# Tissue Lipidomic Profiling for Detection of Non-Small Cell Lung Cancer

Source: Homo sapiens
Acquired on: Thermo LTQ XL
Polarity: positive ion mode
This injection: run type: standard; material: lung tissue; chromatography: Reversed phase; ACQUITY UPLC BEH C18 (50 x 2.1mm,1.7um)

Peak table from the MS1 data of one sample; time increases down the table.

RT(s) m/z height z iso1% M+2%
998 100.0762 1.6e5 - - -
998 150.1125 1.5e5 - - -
998 227.2005 1.5e5 - - -
1000 285.1374 2.3e5 - - -
1000 867.5137 2.0e5 - - -
1000 570.4576 1.9e5 - - -
1000 395.1330 1.7e5 - - -
1000 205.1485 1.6e5 - - -
1000 124.0759 1.6e5 - - -
1001 635.5014 2.4e5 - - -
1001 721.5771 2.0e5 - - -
1001 270.2427 2.0e5 - - -
1001 951.8343 1.8e5 - - -
1002 309.0193 1.5e5 - - -
1002 352.0502 1.4e5 - - -
1003 195.1591 2.1e5 - - -
1003 429.3884 1.6e5 - - -
1003 364.9189 1.6e5 - - -
1003 131.1625 1.5e5 - - -
1003 792.6709 1.4e5 - - -
1004 172.2059 1.9e5 - - -
1004 460.2941 1.9e5 - - -
1004 709.6449 1.6e5 - - -
1004 213.1596 1.5e5 - - -
1005 965.8498 3.0e5 1 85 -
1005 136.0757 1.8e5 - - -
1007 307.1022 2.1e5 - - -
1007 986.9094 1.9e5 - - -
1007 752.6391 1.6e5 - - -
1007 659.4100 1.6e5 - - -
1007 827.7086 1.6e5 - - -
1008 955.8082 2.0e5 - - -
1008 648.5618 1.9e5 - - -
1008 177.1024 1.8e5 - - -
1008 111.0557 1.7e5 - - -
1008 471.4157 1.6e5 - - -
1008 382.3312 1.4e5 - - -
1008 393.1006 1.4e5 - - -
1009 163.1118 1.9e5 - - -
1009 271.3187 1.8e5 - - -
1010 273.1674 1.8e5 - - -
1010 709.5145 1.7e5 - - -
1012 975.9140 2.1e5 - - -
1012 246.1014 1.8e5 - - -
1012 165.0758 1.7e5 - - -
1012 685.2037 1.7e5 - - -
1012 528.1618 1.5e5 - - -
1012 163.1329 1.5e5 - - -
1012 307.1192 1.4e5 - - -
1012 227.0502 1.3e5 - - -
1014 205.0581 3.3e5 - - -
1014 666.4637 1.7e5 - - -
1015 526.8350 2.3e5 - - -
1015 322.3187 2.1e5 - - -
1015 778.6552 1.9e5 - - -
1015 449.1179 1.3e5 - - -
1016 293.9896 2.5e5 - - -
1016 555.1708 2.2e5 - - -
1016 902.8144 1.8e5 - - -
1016 242.2841 1.8e5 - - -
1016 263.1102 1.6e5 - - -
1016 279.0935 1.5e5 - - -
1016 243.0194 1.4e5 - - -
1017 128.1072 1.9e5 - - -
1017 309.0192 1.9e5 - - -
1017 522.2035 1.7e5 - - -
1017 658.9133 1.7e5 - - -
1017 241.1283 1.7e5 - - -
1017 186.1853 1.5e5 - - -
1017 598.5772 1.4e5 - - -
1017 820.7378 1.3e5 - - -
1018 311.2388 2.2e5 - - -
1018 476.3067 2.0e5 - - -
1018 131.1625 1.9e5 - - -
1018 429.3886 1.7e5 - - -
1018 119.0858 1.6e5 - - -
1018 355.3682 1.6e5 - - -
1018 227.2005 1.5e5 - - -
1019 993.8810 2.6e5 - - -
1019 155.1067 2.1e5 - - -
1019 772.2736 2.0e5 - - -
1019 172.1525 1.9e5 - - -
1019 435.3641 1.9e5 - - -
1019 300.2018 1.6e5 - - -
1019 124.0759 1.5e5 - - -
1019 326.2092 1.4e5 - - -
1019 399.3468 1.4e5 - - -
1021 907.7718 2.1e5 - - -
1021 273.1672 2.0e5 - - -
1021 292.1276 1.8e5 - - -
1021 121.1600 1.8e5 - - -
1021 121.1285 1.7e5 - - -
1021 295.2268 1.5e5 - - -
1021 188.1282 1.2e5 - - -
1022 195.1591 2.0e5 - - -
1022 502.3168 1.8e5 - - -
1022 265.0894 1.5e5 - - -
1022 123.1292 1.4e5 - - -
1022 847.7033 1.4e5 - - -
1023 177.1022 1.9e5 - - -
